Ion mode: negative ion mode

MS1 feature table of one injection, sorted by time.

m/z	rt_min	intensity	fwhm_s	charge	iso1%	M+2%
216.818	18.74	2.1e1	10	-	-	-
391.811	18.74	2.0e1	16	-	-	-
516.591	18.76	1.9e1	8	-	-	-
364.709	18.77	3.6e1	13	-	-	-
379.699	18.77	2.1e1	6	-	-	-
355.719	18.77	1.7e1	9	-	-	-
103.916	18.77	1.1e1	7	-	-	-
454.661	18.79	2.3e1	23	-	-	-
393.810	18.79	1.9e1	13	-	-	-
270.787	18.79	1.7e1	14	-	-	-
529.687	18.79	1.5e1	7	-	-	-
418.671	18.79	1.4e1	9	-	-	-
766.529	18.79	1.2e1	12	-	-	-
248.856	18.81	1.4e1	9	-	-	-
244.847	18.82	2.3e1	20	-	-	-
595.556	18.82	2.3e1	15	-	-	-
218.822	18.82	2.1e1	18	-	-	-
726.546	18.82	1.4e1	13	-	-	-
316.768	18.84	2.5e1	11	-	-	-
357.701	18.84	2.0e1	9	-	-	-
260.816	18.84	1.4e1	12	-	-	-
390.819	18.86	2.8e1	11	-	-	-
447.664	18.86	2.6e1	5	-	-	-
309.773	18.86	2.5e1	11	-	-	-
392.811	18.86	2.4e1	9	-	-	-
594.542	18.86	2.0e1	9	-	-	-
450.750	18.86	1.4e1	6	-	-	-
406.689	18.88	1.9e1	12	-	-	-
356.710	18.89	1.8e1	10	-	-	-
639.569	18.89	1.8e1	8	-	-	-
259.817	18.89	1.6e1	11	-	-	-
514.606	18.89	1.5e1	11	-	-	-
296.780	18.91	3.1e1	16	-	-	-
455.661	18.91	1.9e1	5	-	-	-
437.672	18.91	1.7e1	8	-	-	-
515.610	18.91	1.6e1	4	-	-	-
222.824	18.91	1.4e1	7	-	-	-
508.594	18.93	2.9e1	12	-	-	-
366.713	18.93	2.8e1	7	-	-	-
596.557	18.93	2.4e1	10	-	-	-
291.777	18.94	1.3e1	13	-	-	-
452.663	18.96	3.1e1	9	-	-	-
247.930	18.96	3.1e1	12	-	-	-
442.663	18.96	2.2e1	11	-	-	-
502.600	18.96	1.5e1	7	-	-	-
690.476	18.96	1.4e1	10	-	-	-
309.773	18.98	2.5e1	7	-	-	-
357.707	18.98	2.1e1	16	-	-	-
184.885	18.98	2.0e1	31	-	-	-
145.894	18.99	1.9e1	10	-	-	-
140.892	18.99	1.7e1	19	-	-	-
275.785	18.99	1.3e1	12	-	-	-
392.814	19.01	3.4e1	8	-	-	-
187.882	19.01	1.5e1	17	-	-	-
299.778	19.03	4.1e1	39	-	-	-
450.654	19.03	2.4e1	7	-	-	-
506.587	19.03	1.4e1	7	-	-	-
519.572	19.03	9.1e0	8	-	-	-
396.811	19.05	2.3e1	8	-	-	-
511.603	19.05	1.9e1	15	-	-	-
444.674	19.06	2.4e1	7	-	-	-
601.530	19.06	1.3e1	7	-	-	-
273.779	19.06	1.0e1	9	-	-	-
507.589	19.08	1.5e1	7	-	-	-
407.695	19.08	1.5e1	7	-	-	-
442.670	19.10	2.9e1	18	-	-	-
451.661	19.10	2.8e1	15	-	-	-
222.818	19.10	1.4e1	7	-	-	-
431.649	19.11	1.7e1	9	-	-	-
366.719	19.13	3.2e1	13	-	-	-
589.548	19.13	1.6e1	10	-	-	-
732.522	19.13	1.1e1	10	-	-	-
444.664	19.15	2.7e1	8	-	-	-
292.784	19.15	1.4e1	9	-	-	-
625.581	19.15	1.3e1	6	-	-	-
270.853	19.16	2.5e1	9	-	-	-
202.892	19.18	2.2e1	10	-	-	-
531.697	19.18	2.0e1	6	-	-	-
367.700	19.18	1.8e1	8	-	-	-
451.741	19.18	1.6e1	10	-	-	-
344.838	19.18	1.5e1	10	-	-	-
683.500	19.18	1.3e1	11	-	-	-
240.857	19.20	3.0e1	11	-	-	-
504.599	19.20	2.4e1	15	-	-	-
218.822	19.20	2.4e1	9	-	-	-
445.662	19.20	2.3e1	10	-	-	-
527.684	19.20	2.0e1	9	-	-	-
391.811	19.20	1.8e1	11	-	-	-
719.486	19.20	1.5e1	9	-	-	-
148.895	19.20	1.4e1	15	-	-	-
362.707	19.22	3.9e1	11	-	-	-
247.929	19.22	2.7e1	6	-	-	-
244.850	19.22	2.1e1	6	-	-	-
589.578	19.22	1.9e1	9	-	-	-
373.706	19.22	1.5e1	7	-	-	-
308.865	19.22	1.4e1	9	-	-	-
440.680	19.23	1.8e1	9	-	-	-
340.852	19.25	2.0e1	15	-	-	-
357.700	19.25	1.9e1	10	-	-	-
448.669	19.27	2.3e1	6	-	-	-
